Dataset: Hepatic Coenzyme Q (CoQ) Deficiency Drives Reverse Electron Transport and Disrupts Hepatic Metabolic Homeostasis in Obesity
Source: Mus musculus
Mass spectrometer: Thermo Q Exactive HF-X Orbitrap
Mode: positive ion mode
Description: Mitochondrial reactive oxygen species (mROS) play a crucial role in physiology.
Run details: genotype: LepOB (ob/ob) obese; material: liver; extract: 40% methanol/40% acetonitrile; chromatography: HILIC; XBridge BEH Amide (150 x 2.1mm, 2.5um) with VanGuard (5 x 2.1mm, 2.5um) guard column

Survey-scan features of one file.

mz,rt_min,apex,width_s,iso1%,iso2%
115.123,0.20,2.7e4,36,-,-
159.149,0.32,2.1e4,42,-,-
145.015,0.39,1.6e4,18,-,-
139.972,0.54,2.0e4,22,-,-
195.018,0.63,1.8e4,63,-,-
285.179,0.66,1.8e4,41,-,-
394.213,0.73,1.4e4,44,-,-
386.890,0.80,2.6e4,62,-,-
396.905,0.80,1.4e4,24,-,-
156.139,0.82,1.4e4,46,-,-
281.952,0.84,1.8e4,20,-,-
310.904,0.87,3.5e4,60,-,-
111.040,0.87,1.8e4,11,-,-
196.918,0.87,1.4e4,14,-,-
402.921,0.89,2.1e4,56,-,-
322.990,0.91,1.5e4,35,-,-
185.959,0.94,4.0e4,67,-,-
393.298,0.94,2.9e4,60,-,-
145.014,0.94,2.4e4,24,-,-
104.960,0.98,2.1e4,58,-,-
131.962,1.01,1.1e5,68,-,-
133.960,1.01,5.8e4,67,-,-
265.887,1.01,4.5e4,59,-,-
267.885,1.01,3.9e4,60,-,-
166.054,1.01,2.6e4,43,-,-
144.951,1.01,2.1e4,40,-,-
356.818,1.01,1.9e4,32,-,-
218.034,1.08,1.4e5,37,-,-
630.510,1.10,1.4e5,6,43,-
661.481,1.10,1.2e5,6,45,-
699.568,1.10,9.7e4,8,61,-
685.436,1.10,9.1e4,6,45,-
708.512,1.10,7.0e4,5,-,-
536.166,1.10,5.6e4,6,-,-
687.497,1.10,5.0e4,6,-,-
642.531,1.10,4.7e4,5,-,-
626.536,1.10,4.7e4,6,-,-
934.735,1.10,4.5e4,5,-,-
649.552,1.10,4.3e4,5,-,-
429.373,1.12,2.0e5,5,45,-
836.545,1.12,2.0e5,5,56,-
689.512,1.12,1.1e5,6,42,-
637.481,1.12,1.1e5,6,43,-
679.471,1.12,9.6e4,8,-,-
587.465,1.12,8.6e4,6,42,-
573.488,1.12,7.1e4,5,-,-
591.499,1.12,5.3e4,5,-,-
611.465,1.12,5.0e4,5,-,-
629.455,1.12,4.9e4,6,-,-
301.141,1.12,4.1e4,67,-,-
316.002,1.12,3.7e4,11,-,-
675.568,1.12,3.5e4,6,-,-
952.745,1.12,3.4e4,5,-,-
223.064,1.12,3.2e4,5,-,-
655.471,1.12,3.1e4,5,-,-
950.730,1.12,3.0e4,6,-,-
556.494,1.12,2.8e4,5,-,-
265.116,1.12,2.7e4,8,-,-
705.487,1.12,2.6e4,5,-,-
686.574,1.14,1.7e5,6,48,-
589.481,1.14,1.6e5,6,45,-
662.573,1.14,1.5e5,5,53,-
631.471,1.14,1.1e5,6,46,-
792.575,1.14,1.0e5,9,-,-
651.568,1.14,9.5e4,6,38,-
601.519,1.14,6.9e4,5,-,-
91.055,1.14,5.9e4,9,-,-
665.513,1.14,5.7e4,5,-,-
269.226,1.14,5.6e4,5,-,-
118.066,1.14,4.9e4,6,-,-
677.584,1.14,4.7e4,6,-,-
369.352,1.14,4.5e4,5,-,-
700.628,1.14,4.1e4,8,-,-
664.590,1.14,3.8e4,6,-,-
667.529,1.14,3.8e4,5,-,-
936.751,1.14,3.6e4,6,-,-
119.086,1.14,3.6e4,6,-,-
962.764,1.14,2.4e4,5,-,-
691.528,1.14,2.4e4,5,-,-
603.535,1.16,1.0e5,5,-,-
120.081,1.18,1.1e5,6,-,-
802.537,1.21,2.0e5,5,-,-
788.524,1.21,1.9e5,4,-,-
818.570,1.21,1.8e5,6,-,-
422.762,1.21,1.5e5,14,-,-
154.023,1.21,1.4e5,9,-,-
864.623,1.21,1.4e5,28,-,-
748.528,1.21,1.4e5,10,62,-
115.054,1.23,1.6e5,8,-,-
771.574,1.23,1.5e5,5,-,-
237.898,1.23,1.3e5,9,-,-
191.044,1.23,1.1e5,10,-,-
263.082,1.23,9.9e4,24,-,-
826.595,1.25,1.8e5,5,-,-
828.611,1.25,1.6e5,9,-,-
151.031,1.25,1.5e5,9,-,-
129.070,1.25,1.4e5,6,-,-
165.028,1.25,1.3e5,13,-,-
344.049,1.25,1.2e5,9,-,-
239.009,1.25,1.1e5,9,-,-
